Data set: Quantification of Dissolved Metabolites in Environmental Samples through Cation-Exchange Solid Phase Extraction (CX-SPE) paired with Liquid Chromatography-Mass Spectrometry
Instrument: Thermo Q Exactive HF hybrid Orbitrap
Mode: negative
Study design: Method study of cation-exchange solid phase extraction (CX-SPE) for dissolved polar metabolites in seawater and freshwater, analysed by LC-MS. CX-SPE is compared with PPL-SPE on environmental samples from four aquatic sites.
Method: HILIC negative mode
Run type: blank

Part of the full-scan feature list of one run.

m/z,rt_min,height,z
66.009,4.48,4.0e5,-
68.013,4.50,4.6e5,-
96.976,4.59,7.4e5,-
114.935,4.59,4.6e5,-
114.935,4.67,4.2e5,-
172.958,4.81,9.9e5,-
205.007,4.81,9.8e5,2
154.947,4.81,4.1e5,-
107.036,4.91,5.9e5,-
227.997,4.94,2.5e6,1
114.935,4.95,4.6e5,-
91.029,5.05,1.1e6,-
107.035,5.06,1.5e6,1
82.040,5.06,9.7e5,-
235.954,5.13,3.9e5,-
114.935,5.24,4.8e5,-
106.040,5.25,1.3e7,1
107.035,5.25,1.8e6,-
109.040,5.25,1.1e6,-
65.013,5.25,1.1e6,-
91.029,5.25,9.7e5,-
132.056,5.25,9.1e5,1
145.051,5.25,7.8e5,-
92.024,5.25,7.1e5,1
133.051,5.25,5.9e5,-
105.045,5.25,5.0e5,-
186.078,5.25,4.5e5,-
148.051,5.25,4.0e5,-
147.067,5.25,3.8e5,-
121.051,5.27,7.8e5,-
120.056,5.27,7.7e5,-
130.040,5.27,7.1e5,1
131.036,5.27,5.8e5,-
205.160,5.27,5.6e5,-
171.067,5.27,5.4e5,-
163.062,5.27,5.4e5,-
157.051,5.27,4.9e5,-
118.040,5.27,4.8e5,-
159.067,5.27,3.7e5,-
124.983,5.28,5.2e5,-
61.978,5.34,6.0e5,-
256.237,5.39,4.7e5,-
248.974,5.41,1.5e7,-
62.996,5.45,3.0e6,-
91.029,5.51,7.4e5,-
61.978,5.58,1.6e6,-
61.861,5.61,7.6e5,-
114.935,5.61,4.4e5,-
83.024,5.62,1.5e6,-
62.114,5.62,8.5e5,-
65.013,5.62,6.7e5,-
106.040,5.64,9.0e6,1
61.978,5.64,1.7e6,-
109.040,5.64,7.1e5,-
145.051,5.64,6.6e5,-
92.024,5.64,6.3e5,-
61.001,5.67,5.0e5,-
515.175,5.68,3.9e5,-
248.894,5.73,1.2e6,-
61.997,5.73,9.3e5,-
250.892,5.73,5.0e5,-
161.913,5.73,3.7e5,-
146.965,5.74,5.1e6,-
124.983,5.74,1.2e6,-
273.077,5.76,3.3e6,1
130.040,5.76,6.3e5,-
183.037,5.76,5.1e5,-
131.036,5.76,4.5e5,-
61.987,5.78,7.2e8,1
62.984,5.79,3.4e6,-
65.013,5.79,7.8e5,-
215.997,5.81,3.8e5,-
133.051,5.82,3.8e5,-
179.087,5.84,6.1e6,1
255.234,5.84,2.3e6,-
205.007,5.84,1.3e6,2
180.094,5.84,7.4e5,-
91.029,5.84,7.3e5,-
145.051,5.84,5.9e5,-
92.024,5.84,5.8e5,-
190.002,5.85,4.6e6,2
190.999,5.85,4.4e5,-
187.007,5.90,6.2e5,-
194.004,6.07,3.8e5,-
114.935,6.12,4.1e5,-
106.040,6.15,1.0e7,1
107.035,6.15,1.5e6,-
83.024,6.15,1.5e6,1
109.040,6.15,1.3e6,1
91.029,6.15,1.1e6,-
132.056,6.15,9.9e5,-
65.013,6.15,8.7e5,-
82.040,6.15,7.5e5,-
92.024,6.15,6.6e5,-
130.040,6.15,5.0e5,-
133.051,6.15,4.5e5,1
131.036,6.15,4.3e5,-
163.062,6.15,4.1e5,-
118.040,6.15,4.0e5,-
68.013,6.15,3.8e5,-
136.051,6.15,3.8e5,-
200.002,6.17,3.9e6,1
145.051,6.17,6.5e5,-
120.056,6.17,5.4e5,-
81.045,6.17,4.2e5,-
80.964,6.18,7.5e5,-
89.023,6.23,1.2e6,-
183.004,6.28,5.5e5,-
202.991,6.28,4.1e5,-
121.051,6.29,5.3e5,1
61.987,6.53,3.4e6,-
191.009,6.55,7.0e5,-
61.987,6.61,3.3e6,-
223.018,6.61,5.8e5,1
377.143,6.67,3.9e5,-
188.994,6.81,1.1e6,2
167.057,6.83,1.3e6,-
411.091,7.00,6.1e5,1
61.996,7.00,4.0e5,-
61.001,7.02,6.3e5,-
79.956,7.02,3.8e5,-
200.002,7.03,9.4e7,1
83.024,7.03,2.0e6,-
221.984,7.03,9.0e5,1
65.013,7.03,8.9e5,-
82.029,7.03,4.9e5,-
68.013,7.03,4.5e5,-
106.040,7.05,9.3e6,1
107.035,7.05,2.0e6,1
132.056,7.05,1.2e6,1
109.040,7.05,1.2e6,-
91.029,7.05,1.0e6,-
145.051,7.05,7.1e5,-
120.056,7.05,7.1e5,-
130.040,7.05,6.2e5,-
131.036,7.05,6.1e5,-
105.045,7.05,5.7e5,-
121.051,7.05,5.7e5,-
92.024,7.05,5.6e5,-
157.051,7.05,4.9e5,-
201.002,7.05,4.8e5,-
171.067,7.05,4.5e5,-
118.040,7.05,4.5e5,-
148.051,7.05,4.2e5,-
163.062,7.05,4.2e5,-
136.051,7.05,4.1e5,-
134.035,7.05,3.9e5,-
225.114,7.09,5.2e5,1
202.991,7.19,5.9e6,2
188.004,7.19,3.7e6,2
203.989,7.20,4.7e5,-
182.994,7.25,4.2e6,2
183.992,7.25,4.2e5,2
61.987,7.31,2.7e6,-
197.999,7.41,1.8e6,-
211.007,7.41,6.3e5,-
214.018,7.54,8.5e5,-
194.994,7.59,2.0e6,-
122.975,7.59,9.1e5,-
203.489,7.59,5.3e5,-
193.050,7.61,8.1e5,1
61.987,7.76,2.5e6,-
206.047,7.76,6.0e5,1
137.024,7.78,5.1e5,1
152.986,7.86,4.5e5,-
172.991,7.91,5.2e6,1
137.986,7.91,4.3e5,-
184.002,7.92,8.2e5,2
91.029,7.94,5.7e5,-
65.013,8.02,5.0e5,-
200.986,8.08,8.5e5,-
166.054,8.17,2.3e7,-
75.008,8.17,7.6e5,-
109.991,8.19,5.1e5,-
228.034,8.21,5.4e6,1
168.050,8.21,1.0e6,-
96.976,8.22,8.3e5,-
61.987,8.30,2.6e6,-
202.991,8.35,2.4e6,2
83.024,8.41,1.4e6,1
91.029,8.41,7.1e5,-
120.056,8.41,4.2e5,-
61.987,8.46,2.4e6,-
170.996,8.46,6.1e5,-
61.001,8.46,4.6e5,-
139.006,8.47,4.9e5,1
189.983,8.49,1.0e6,2
190.002,8.55,1.4e6,-
80.916,8.63,4.4e6,-
78.918,8.63,3.6e6,-
140.919,8.63,4.5e5,-
142.917,8.64,4.8e5,-
200.986,8.71,7.5e5,1
175.986,8.80,6.3e5,2
152.002,8.85,7.0e5,-
167.002,8.90,6.6e5,-
167.997,8.97,2.4e6,1
165.981,8.99,1.8e6,1
152.020,8.99,8.4e5,2
91.029,9.00,5.6e5,-
137.986,9.11,1.2e7,1
120.959,9.11,5.6e5,-
61.987,9.21,1.3e7,-
200.002,9.21,4.2e5,-
66.009,9.21,3.9e5,-
146.965,9.22,7.6e5,-
91.029,9.33,6.3e5,-
187.097,9.41,7.9e5,1
208.935,9.48,8.1e5,-
246.058,9.48,4.2e5,1
88.003,9.51,1.1e6,-
61.987,9.54,7.4e6,-
146.965,9.54,4.9e5,-
80.964,9.60,4.6e6,-
110.975,9.60,1.8e6,-
61.987,9.63,6.4e6,-
179.035,9.73,6.8e5,-
61.987,9.79,4.7e6,-
83.024,9.90,1.6e6,-
82.040,9.90,6.3e5,-
92.024,9.90,5.8e5,-
68.013,9.90,4.3e5,-
65.013,9.91,7.1e5,-
131.036,9.91,4.6e5,1
61.987,10.01,4.3e6,-
61.001,10.25,5.7e5,-
130.040,10.26,5.1e5,1
76.969,10.28,3.4e6,-
176.994,10.31,7.1e5,2
230.013,10.33,3.9e6,1
210.004,10.34,5.1e5,1
177.981,10.42,8.9e5,-
80.964,10.44,5.4e5,-
61.987,10.58,3.2e6,-
95.975,10.58,1.6e6,-
128.032,10.60,1.7e6,1
129.019,10.63,1.1e6,1
226.011,10.66,4.6e5,1
61.987,10.86,2.6e6,-
61.987,10.97,2.4e6,-
115.003,10.97,9.0e5,1
195.051,11.00,1.3e6,1
91.029,11.05,9.3e5,-
120.056,11.05,5.4e5,-
131.036,11.05,5.3e5,1
191.989,11.08,9.1e5,2
382.991,11.08,5.1e5,1
190.991,11.10,1.1e7,2
95.979,11.16,1.3e6,-
229.018,11.26,5.1e5,1
121.029,11.36,4.1e5,-
83.024,11.46,1.2e6,-
351.042,11.59,2.0e6,1
165.019,11.69,4.5e6,1
121.029,11.69,1.7e6,1
196.002,11.74,6.5e5,2
80.964,11.82,7.0e5,-
122.035,11.88,3.8e5,-
91.029,11.93,8.5e5,-
61.987,11.95,2.3e6,-
232.925,12.06,8.0e5,-
172.958,12.10,5.2e6,-
154.947,12.10,2.1e6,-
83.024,12.10,1.2e6,-
173.957,12.10,5.1e5,-
94.980,12.11,2.4e7,-
96.976,12.11,8.7e5,-
91.029,12.19,8.2e5,-
61.987,12.28,2.1e6,-
116.928,12.28,3.9e5,-
114.004,12.37,5.1e5,-
229.018,12.39,2.4e6,1
353.150,12.67,4.2e6,1
352.147,12.67,5.5e5,-
389.127,12.69,3.7e5,-
61.987,12.70,1.9e6,-
91.029,12.77,7.8e5,-
61.987,12.83,1.5e6,-
77.054,12.88,6.0e5,1
117.018,12.88,6.0e5,1
121.044,12.90,8.6e6,1
147.029,12.90,5.9e5,-
171.016,12.91,8.2e5,-
61.987,13.00,1.7e6,-
91.029,13.00,9.0e5,-
131.036,13.00,5.2e5,1
122.035,13.00,3.9e5,1
228.932,13.21,6.2e5,-
61.987,13.26,1.7e6,-
162.960,13.26,5.4e5,-
122.967,13.29,3.9e5,-
61.987,13.31,1.7e6,-
122.035,13.33,3.8e5,-
103.003,13.34,4.2e5,-
61.987,13.46,1.6e6,-
165.019,13.55,1.3e6,1
133.013,13.60,3.4e6,1
61.987,13.60,1.7e6,-
200.986,13.66,4.9e5,-
83.024,13.68,1.5e6,-
122.035,13.68,3.8e5,1
61.987,13.76,1.6e6,-
61.987,13.94,1.5e6,-
120.056,14.08,5.3e5,1
105.045,14.08,4.8e5,-
200.986,14.09,9.4e5,1
118.040,14.09,4.9e5,-
122.035,14.09,4.1e5,-
100.490,14.52,9.1e5,-
79.956,14.52,7.6e5,-
262.961,14.53,4.2e5,-
200.986,14.55,6.2e7,1
155.988,14.55,5.6e6,1
222.968,14.55,1.2e6,1
424.963,14.55,9.3e5,1
171.983,14.55,7.2e5,1
374.952,14.55,6.3e5,1
100.986,14.55,5.8e5,-
95.013,14.55,4.7e5,-
99.988,14.57,1.2e7,1
61.987,14.57,1.8e6,-
93.034,14.57,3.9e5,-
312.964,14.58,5.5e5,1
105.045,14.58,5.5e5,-
118.040,14.58,4.6e5,-
122.035,14.60,4.1e5,-
122.035,14.76,3.7e5,1
288.950,14.81,4.3e5,-
204.497,14.81,3.8e5,-
88.987,14.83,7.6e6,-
61.987,14.86,1.2e6,-
158.934,14.88,4.0e5,-
186.988,14.88,3.8e5,-
80.964,14.91,8.2e5,-
136.051,14.91,5.7e5,-
122.035,14.91,4.7e5,-
107.986,14.93,4.8e5,-
181.328,14.93,4.7e5,3
138.970,14.96,1.4e7,1
79.956,14.99,1.4e6,-
96.959,15.01,1.5e8,1
194.927,15.02,2.0e7,1
62.996,15.02,5.0e6,-
216.909,15.02,1.7e6,-
61.987,15.02,1.4e6,-
97.958,15.02,1.2e6,-
61.001,15.02,7.7e5,-
61.995,15.04,6.2e6,-
118.941,15.04,4.0e6,-
174.937,15.05,1.3e6,-
252.915,15.09,7.7e5,-
61.987,15.14,1.6e6,-
230.997,15.17,5.7e5,1
216.981,15.31,1.5e6,1
172.958,15.31,1.1e6,-
95.979,15.32,6.6e5,-
96.976,15.34,4.0e5,-
61.987,15.41,1.5e6,-
200.986,15.41,1.2e6,-
122.035,15.52,3.8e5,-
118.941,15.59,5.9e5,-
96.976,15.59,4.4e5,-
154.947,15.61,4.5e5,-
61.987,15.64,1.2e6,-
122.035,15.71,4.0e5,-
195.992,15.84,5.6e5,1
118.941,15.96,4.8e5,-
61.987,16.04,1.3e6,-
134.035,16.16,4.9e5,-
122.035,16.17,5.9e5,1
82.029,16.17,5.4e5,-
81.045,16.17,4.5e5,-
61.987,16.19,1.2e6,-
117.018,16.29,5.4e5,1
61.987,16.35,1.4e6,-
116.928,16.42,1.4e6,-
194.906,16.42,7.1e5,-
61.987,16.47,1.2e6,-
122.035,16.47,5.2e5,-
95.979,16.55,5.2e5,-
122.035,16.59,4.3e5,-
61.987,16.74,1.2e6,-
122.035,16.75,5.3e5,-
95.979,16.89,5.4e5,-
191.020,16.90,5.1e5,1
122.035,16.97,4.6e5,-
61.987,17.03,1.3e6,-
118.040,17.15,5.4e5,1
91.029,17.17,1.2e6,-
122.035,17.17,6.5e5,1
105.045,17.17,5.8e5,-
61.987,17.25,1.4e6,-
82.040,17.30,5.1e5,-
122.967,17.30,3.8e5,-
137.940,17.32,4.4e5,1
135.944,17.42,1.1e6,-
122.035,17.42,5.3e5,-
219.005,17.43,6.2e5,-
61.987,17.58,1.2e6,-
95.979,17.66,4.8e5,-
